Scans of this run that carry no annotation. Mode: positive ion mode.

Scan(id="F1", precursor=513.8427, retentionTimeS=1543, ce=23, ions=[(55.9027,85),(114.8675,92),(115.0851,98),(131.1554,96),(205.2078,91),(228.9669,100),(344.0031,83),(404.7331,94)])

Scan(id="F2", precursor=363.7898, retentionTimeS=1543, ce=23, ions=[(71.9940,99),(310.0346,84),(333.3274,100)])

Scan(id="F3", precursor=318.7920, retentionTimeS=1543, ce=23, ions=[(64.2631,65),(64.7624,75),(88.9782,100),(97.6509,84),(151.2187,72),(154.5479,75),(167.9631,74),(223.3933,83),(262.9717,79)])

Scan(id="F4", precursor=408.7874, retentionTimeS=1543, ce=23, ions=[(81.0845,78),(88.9784,100),(142.0298,71),(304.0117,68),(352.1747,74)])

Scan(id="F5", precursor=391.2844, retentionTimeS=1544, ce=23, ions=[(62.0835,62),(88.9781,100),(120.9847,56),(235.0035,70),(238.0032,56),(329.1851,57),(349.3470,58)])

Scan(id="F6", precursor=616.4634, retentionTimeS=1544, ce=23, ions=[(208.1386,83),(250.8880,83),(540.0973,94),(616.4686,100)])

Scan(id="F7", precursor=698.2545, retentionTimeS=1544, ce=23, ions=[(85.0180,55),(88.9782,66),(106.9895,54),(228.9647,100),(295.1031,83),(378.8253,61),(408.4745,57),(463.8612,65),(481.6698,57)])

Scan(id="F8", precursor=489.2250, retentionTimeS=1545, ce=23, ions=[(88.9779,6),(202.0895,10),(228.9659,7),(489.2251,100)])

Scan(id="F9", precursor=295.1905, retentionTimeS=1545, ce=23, ions=[(79.0598,87),(91.0469,95),(96.0648,75),(164.9206,82),(174.0903,100),(272.0504,80)])

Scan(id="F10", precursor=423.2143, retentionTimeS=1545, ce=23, ions=[(88.9783,8),(113.9345,6),(114.9795,5),(123.8502,5),(189.0038,5),(279.3123,6),(423.2142,100)])

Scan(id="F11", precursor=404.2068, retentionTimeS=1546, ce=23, ions=[(59.0110,67),(88.0322,63),(228.8830,64),(228.9669,100),(246.0302,76),(354.8124,62)])

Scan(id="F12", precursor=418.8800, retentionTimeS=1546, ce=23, ions=[(55.8969,100),(59.6773,75),(157.5258,79),(174.1367,74),(307.4234,83),(359.3191,86)])

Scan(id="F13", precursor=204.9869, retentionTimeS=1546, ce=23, ions=[(88.9782,10),(104.1297,10),(204.9871,100)])

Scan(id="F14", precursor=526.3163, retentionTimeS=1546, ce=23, ions=[(61.0017,73),(90.9359,76),(185.8773,92),(216.2649,79),(284.9700,79),(433.8025,100)])

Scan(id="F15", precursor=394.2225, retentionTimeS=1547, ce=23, ions=[(88.9783,100),(248.8572,70),(311.8301,69)])

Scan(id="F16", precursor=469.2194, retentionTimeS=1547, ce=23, ions=[(78.0190,18),(78.9760,21),(228.9673,24),(319.3574,20),(330.1494,20),(335.6625,20),(348.7873,24),(469.2196,100)])

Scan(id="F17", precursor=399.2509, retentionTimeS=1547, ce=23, ions=[(68.8911,83),(101.9363,84),(118.9106,85),(119.9662,82),(243.2374,100),(381.0472,90)])

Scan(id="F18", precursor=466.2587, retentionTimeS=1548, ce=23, ions=[(66.8906,96),(91.0467,95),(148.1396,73),(203.9605,80),(228.9619,97),(236.8789,81),(237.1384,99),(312.8081,100),(365.7937,74),(449.9300,93)])

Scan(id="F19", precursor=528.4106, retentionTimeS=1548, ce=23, ions=[(75.9987,51),(105.1193,47),(108.0563,60),(117.9650,54),(168.8921,47),(202.0895,100),(358.8998,53)])

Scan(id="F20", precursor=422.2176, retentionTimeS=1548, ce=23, ions=[(64.0362,100),(81.8926,93),(97.9293,84),(129.1187,80),(161.8883,90)])

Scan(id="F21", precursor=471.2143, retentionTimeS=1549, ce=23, ions=[(51.0272,12),(205.2371,12),(228.9636,15),(384.4440,14),(471.2150,100)])

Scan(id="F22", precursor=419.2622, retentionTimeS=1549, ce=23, ions=[(167.8333,82),(228.9650,100),(308.1398,75),(327.3604,79),(328.2761,79)])

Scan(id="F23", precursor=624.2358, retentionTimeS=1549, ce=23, ions=[(68.0609,73),(77.0795,75),(129.1038,67),(144.1810,75),(152.0613,100),(241.8906,89),(278.2206,84),(495.9494,73),(515.1372,93)])

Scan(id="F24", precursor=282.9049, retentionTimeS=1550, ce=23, ions=[(111.9019,18),(228.9688,100)])

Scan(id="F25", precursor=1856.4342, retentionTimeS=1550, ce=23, ions=[(181.7741,82),(241.8004,96),(324.3908,79),(543.7143,100),(860.3571,91),(974.7304,90),(995.6360,86)])

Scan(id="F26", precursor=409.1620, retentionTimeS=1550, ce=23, ions=[(51.9404,28),(52.9587,30),(88.9784,37),(118.0545,28),(136.9117,31),(157.0855,27),(269.2036,27),(291.9498,27),(318.7937,38),(325.8135,31),(331.6803,30),(347.2784,25),(409.1618,100)])

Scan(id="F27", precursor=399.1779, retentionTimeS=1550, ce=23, ions=[(67.9799,2),(101.0805,2),(112.0200,2),(293.7944,2),(347.2323,2),(399.1775,100)])

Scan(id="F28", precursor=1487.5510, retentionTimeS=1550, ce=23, ions=[(175.9359,49),(202.0893,100),(451.2311,44),(584.5014,51),(624.1471,47),(720.3785,53),(1064.9325,55),(1263.5035,64)])

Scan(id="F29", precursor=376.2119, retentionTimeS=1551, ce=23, ions=[(50.0752,51),(93.0674,54),(152.9098,55),(160.9026,43),(174.9526,45),(202.0895,100),(228.9691,69),(237.8859,53),(330.9387,49)])

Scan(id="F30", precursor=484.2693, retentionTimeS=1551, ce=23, ions=[(253.1363,100),(326.3792,99),(427.3261,91)])

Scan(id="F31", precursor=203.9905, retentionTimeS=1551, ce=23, ions=[(52.0209,16),(77.0647,15),(203.9903,100)])

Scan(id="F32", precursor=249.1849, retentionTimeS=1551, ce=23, ions=[(53.7894,26),(68.2930,28),(77.2354,27),(81.6966,26),(89.6809,27),(103.5671,26),(129.3408,29),(130.0514,26),(149.2136,27),(249.1849,100)])

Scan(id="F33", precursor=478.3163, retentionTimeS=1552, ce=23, ions=[(72.8964,80),(94.1112,100),(181.1850,90),(326.1625,89),(380.8647,89)])

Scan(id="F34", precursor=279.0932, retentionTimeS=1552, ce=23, ions=[(133.8766,7),(216.1201,7),(228.9661,10),(257.1503,7),(279.0932,100)])

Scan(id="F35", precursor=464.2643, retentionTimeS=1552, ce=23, ions=[(54.0354,100),(58.9291,65),(154.9460,72),(160.0772,74),(180.1584,86),(183.1433,72),(188.0529,85),(217.1883,80)])

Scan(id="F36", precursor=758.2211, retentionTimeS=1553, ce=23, ions=[(94.1316,7),(98.9895,8),(111.0487,7),(149.0452,19),(167.0558,9),(180.9966,7),(221.0845,19),(225.0435,10),(237.0952,7),(239.0951,37),(241.0989,7),(272.9919,7),(278.1299,7),(281.0513,41),(295.1039,14),(299.0618,100),(315.3092,6),(341.0188,14),(355.0692,56),(359.0291,59),(369.1223,8),(415.0364,58),(429.0889,72),(441.4458,7),(485.5861,8),(503.1064,66),(680.2394,7),(758.2222,10)])

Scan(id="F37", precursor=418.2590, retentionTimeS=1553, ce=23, ions=[(70.9344,89),(83.8848,92),(86.0654,83),(90.9067,85),(129.0942,89),(153.8380,100),(206.1659,87),(224.8873,98),(287.9018,90),(309.1104,93)])

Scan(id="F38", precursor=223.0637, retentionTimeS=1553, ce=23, ions=[(53.9551,11),(87.9438,11),(223.0633,100)])

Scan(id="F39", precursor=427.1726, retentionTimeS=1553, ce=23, ions=[(51.0668,13),(180.8201,13),(202.0775,100),(203.0846,15),(322.9964,14),(379.0647,14),(383.6907,16),(427.1713,75)])

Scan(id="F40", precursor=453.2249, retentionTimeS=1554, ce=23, ions=[(57.0579,15),(84.0966,15),(140.1188,16),(202.0777,100),(254.0732,17),(439.9358,17),(453.2254,71)])

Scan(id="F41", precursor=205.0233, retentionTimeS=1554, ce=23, ions=[(68.9954,7),(69.9748,7),(88.9782,12),(102.9366,8),(156.1443,9),(202.0775,59),(205.0231,100)])

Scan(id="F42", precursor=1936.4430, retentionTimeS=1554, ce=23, ions=[(202.0781,100),(228.9648,29),(247.9532,14),(259.6367,14),(324.3116,16),(420.9642,15),(487.0529,15),(732.7542,15),(1688.4738,15)])

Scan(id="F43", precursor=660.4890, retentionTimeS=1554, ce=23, ions=[(142.9582,13),(202.0777,100),(247.1575,18),(262.7388,15),(269.2190,18),(311.6802,14),(518.9821,14),(561.1431,15),(636.7302,15)])

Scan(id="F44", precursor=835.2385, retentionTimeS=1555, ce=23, ions=[(107.9669,19),(119.9599,16),(202.0780,100),(228.9572,34),(228.9711,62),(266.7411,16),(355.0707,26),(357.0675,26),(651.5071,17)])

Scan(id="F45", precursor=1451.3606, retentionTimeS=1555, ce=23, ions=[(202.0781,100),(273.2192,20),(332.7552,19),(408.1160,18),(454.2130,18),(488.8028,19),(522.2051,18),(925.6624,20),(1177.2825,19)])

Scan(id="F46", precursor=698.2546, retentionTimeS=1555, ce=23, ions=[(87.9241,15),(91.9973,14),(93.9493,15),(202.0779,100),(239.0950,18),(269.8995,17),(295.1034,31),(491.5079,16)])

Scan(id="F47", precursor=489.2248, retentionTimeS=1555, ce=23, ions=[(95.8674,4),(202.0777,33),(203.0824,4),(228.9718,6),(264.2116,5),(489.2257,100)])

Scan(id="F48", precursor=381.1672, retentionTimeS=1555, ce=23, ions=[(95.1081,6),(99.9745,5),(101.0617,5),(108.9750,5),(133.9671,5),(202.0776,29),(203.0840,6),(218.9808,6),(232.0291,5),(381.1676,100)])

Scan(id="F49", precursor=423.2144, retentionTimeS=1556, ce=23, ions=[(140.0202,5),(201.2558,5),(299.9318,5),(423.2142,100)])

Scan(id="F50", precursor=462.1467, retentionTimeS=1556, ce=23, ions=[(116.9824,100),(126.9985,82),(189.1327,81),(357.2092,99),(416.1810,80),(421.8167,77)])

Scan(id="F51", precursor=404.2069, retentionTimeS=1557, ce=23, ions=[(73.0231,79),(94.0707,88),(156.0819,88),(248.2200,72),(320.2141,100)])

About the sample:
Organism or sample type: Homo sapiens
Mass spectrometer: Thermo Orbitrap Exploris 240
Preparation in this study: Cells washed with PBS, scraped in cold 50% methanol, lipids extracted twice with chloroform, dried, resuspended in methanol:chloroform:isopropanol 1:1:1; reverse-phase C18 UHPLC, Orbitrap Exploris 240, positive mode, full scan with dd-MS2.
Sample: time: 24 hours post infection; material: cultured fibroblast cells; strain: HFF-hTERT fibroblasts; treatment: HCMV infection (TB40/E-GFP); sample source: Primary human fibroblast cells (HFF)
Dataset: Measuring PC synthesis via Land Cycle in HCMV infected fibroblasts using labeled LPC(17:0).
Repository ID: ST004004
